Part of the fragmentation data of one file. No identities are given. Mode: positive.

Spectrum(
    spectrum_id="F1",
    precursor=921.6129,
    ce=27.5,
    mzs=[333.174,315.163,356.190,351.184,591.372,374.200,128.986],
    intensities=[1000,472,136,125,79,64,45]
)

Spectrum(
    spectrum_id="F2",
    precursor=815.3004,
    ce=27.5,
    mzs=[427.128,367.106,223.064,265.075,283.085,247.064,241.075,205.054,98.976,56.966,219.018,237.028,193.054],
    intensities=[1000,376,329,156,109,104,90,68,66,54,53,52,42]
)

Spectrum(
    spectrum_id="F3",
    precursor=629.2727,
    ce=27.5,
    mzs=[629.274],
    intensities=[1000]
)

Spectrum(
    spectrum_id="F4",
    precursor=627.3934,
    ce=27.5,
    mzs=[333.174,315.163,351.184,56.966,356.190,128.986,110.976,374.201],
    intensities=[1000,490,160,136,115,64,62,44]
)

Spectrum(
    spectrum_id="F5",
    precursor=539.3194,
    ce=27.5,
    mzs=[539.319,81.071,67.055,79.055,95.086,93.070,91.055,105.070,203.053,55.055,69.070,521.368,145.101,321.227,57.071,109.102,155.086,259.079,447.328],
    intensities=[1000,17,13,12,12,10,9,9,8,7,7,7,6,6,5,5,5,5,5]
)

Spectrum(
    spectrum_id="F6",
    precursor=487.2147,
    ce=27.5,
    mzs=[487.215,191.081,192.085,452.175,70.066,86.097,163.039,308.132,325.032,326.143,361.024,81.034,324.025,416.155,85.029,93.070,98.976,147.044,185.041,355.171,417.174,434.168],
    intensities=[1000,15,15,12,10,10,9,9,9,8,8,7,6,6,5,5,5,5,5,5,5,5]
)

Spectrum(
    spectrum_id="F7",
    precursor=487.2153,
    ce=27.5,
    mzs=[487.215,325.163,269.124,107.050,259.079,62.061,70.066,86.097,163.039,69.034,79.055,203.053,251.113],
    intensities=[1000,18,16,14,11,10,7,7,6,5,5,5,5]
)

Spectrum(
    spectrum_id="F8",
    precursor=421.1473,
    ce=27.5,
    mzs=[421.147,107.050,70.066,91.055,81.034,81.071,95.086,109.101,85.029,137.060,97.029,107.086,131.050,147.044,161.060,181.047,223.133],
    intensities=[1000,11,8,8,7,7,7,7,6,6,5,5,5,5,5,5,5]
)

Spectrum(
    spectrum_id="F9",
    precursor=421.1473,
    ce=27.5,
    mzs=[421.147,107.050,70.066,91.055,81.034,81.071,95.086,109.101,85.029,137.060,97.029,107.086,131.050,147.044,161.060,181.047,223.133],
    intensities=[1000,11,8,8,7,7,7,7,6,6,5,5,5,5,5,5,5]
)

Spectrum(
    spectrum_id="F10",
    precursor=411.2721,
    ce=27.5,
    mzs=[411.273,81.071,93.070,67.055,107.050,107.086,95.086,119.086,91.055,121.102,109.102,105.070,56.966,85.029,98.976,55.055,79.055,159.117,69.071,83.086,110.977,133.101],
    intensities=[1000,34,29,28,25,25,24,24,21,21,20,19,17,17,17,15,15,14,13,12,12,12]
)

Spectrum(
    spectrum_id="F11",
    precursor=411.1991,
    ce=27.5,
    mzs=[411.199,69.581],
    intensities=[1000,14]
)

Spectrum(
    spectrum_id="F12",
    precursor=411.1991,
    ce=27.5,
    mzs=[411.199,249.149,85.029,107.050,159.081,217.072],
    intensities=[1000,9,7,6,5,5]
)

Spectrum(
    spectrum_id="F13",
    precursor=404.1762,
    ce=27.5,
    mzs=[62.061],
    intensities=[1000]
)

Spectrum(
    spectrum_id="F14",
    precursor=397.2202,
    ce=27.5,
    mzs=[397.220,137.060,91.055,217.159,70.101,235.170,107.086,119.086,93.070,131.049,133.101,161.097],
    intensities=[1000,18,8,8,7,7,6,6,5,5,5,5]
)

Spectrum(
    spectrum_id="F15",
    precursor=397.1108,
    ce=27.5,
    mzs=[397.111,105.034,85.029,98.976,97.029,71.050,69.034],
    intensities=[1000,13,8,8,7,6,5]
)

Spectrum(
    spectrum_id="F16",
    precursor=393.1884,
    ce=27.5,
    mzs=[393.188,69.425,95.086,147.045],
    intensities=[1000,15,5,5]
)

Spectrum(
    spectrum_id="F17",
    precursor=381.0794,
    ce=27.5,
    mzs=[381.079,219.026,84.952,70.924],
    intensities=[1000,36,24,21]
)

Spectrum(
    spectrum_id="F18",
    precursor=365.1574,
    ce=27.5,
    mzs=[365.158,203.104,187.110],
    intensities=[1000,19,6]
)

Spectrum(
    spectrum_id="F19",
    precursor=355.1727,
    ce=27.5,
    mzs=[355.173,203.052,147.043],
    intensities=[1000,24,6]
)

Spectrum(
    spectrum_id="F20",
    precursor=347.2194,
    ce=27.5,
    mzs=[347.220,95.086,107.086,81.071,67.055,229.075,137.060,79.055,193.050,69.070,88.076,105.070,285.296,57.071,91.055,107.050,109.065,119.086,145.101],
    intensities=[1000,15,14,13,12,12,9,8,8,7,7,7,7,6,6,6,6,6,5]
)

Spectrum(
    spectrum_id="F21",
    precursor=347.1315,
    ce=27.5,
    mzs=[347.131,85.029,137.060,163.039,98.976,69.034,107.050,83.050,93.070,127.040,91.055,119.049,81.070,158.996,204.083,247.079,55.019,79.055,79.104,81.034,87.044,99.045],
    intensities=[1000,19,17,16,14,13,10,8,8,8,7,7,6,6,6,6,5,5,5,5,5,5]
)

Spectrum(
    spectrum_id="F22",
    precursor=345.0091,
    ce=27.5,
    mzs=[219.020,298.978,98.976,303.041,201.009,116.986,256.974,177.010,261.030,321.994,227.026,56.966,85.029,267.020],
    intensities=[1000,396,300,179,167,115,111,97,77,75,70,55,47,41]
)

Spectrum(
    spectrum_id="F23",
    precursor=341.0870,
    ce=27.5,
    mzs=[179.034],
    intensities=[1000]
)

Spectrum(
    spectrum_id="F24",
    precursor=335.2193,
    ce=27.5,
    mzs=[335.219,69.336,195.100],
    intensities=[1000,37,14]
)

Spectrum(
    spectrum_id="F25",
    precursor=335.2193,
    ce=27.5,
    mzs=[335.219,69.766,195.099],
    intensities=[1000,24,14]
)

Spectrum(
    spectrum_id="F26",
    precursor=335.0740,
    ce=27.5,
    mzs=[335.074,69.922,116.986,189.815],
    intensities=[1000,96,21,19]
)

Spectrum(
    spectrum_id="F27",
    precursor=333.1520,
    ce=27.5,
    mzs=[333.152,171.099],
    intensities=[1000,25]
)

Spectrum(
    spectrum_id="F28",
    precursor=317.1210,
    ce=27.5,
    mzs=[317.120,137.060,55.019,91.055,81.070,299.102,85.029,93.070,127.075,257.093,271.108,69.034,109.065,119.049,67.055,71.050,92.058,98.976,107.049,71.070,79.055,109.101],
    intensities=[1000,18,16,16,15,15,12,12,11,11,11,10,10,9,8,8,8,8,8,7,7,7]
)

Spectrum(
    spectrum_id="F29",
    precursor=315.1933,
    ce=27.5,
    mzs=[315.193,315.345],
    intensities=[1000,9]
)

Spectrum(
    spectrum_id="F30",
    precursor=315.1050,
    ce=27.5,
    mzs=[315.105,105.034],
    intensities=[1000,5]
)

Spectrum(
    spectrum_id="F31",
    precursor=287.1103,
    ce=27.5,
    mzs=[287.110,98.976,163.039,125.071,56.966,85.029,97.029,125.080],
    intensities=[1000,12,10,8,5,5,5,5]
)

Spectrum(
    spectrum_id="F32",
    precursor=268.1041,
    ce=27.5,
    mzs=[136.062,268.104],
    intensities=[1000,76]
)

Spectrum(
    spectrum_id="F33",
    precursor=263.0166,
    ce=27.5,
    mzs=[263.017,161.030,101.009,64.076,186.159],
    intensities=[1000,139,119,112,99]
)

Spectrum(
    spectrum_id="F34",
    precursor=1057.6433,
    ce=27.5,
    mzs=[543.329,537.304,525.319,507.308,301.201],
    intensities=[1000,538,278,70,42]
)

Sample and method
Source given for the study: Salix chienii
Instrument: Q Exactive
Project: Reference metabolome of Salix chienii, several tissues, redundant spectra removed
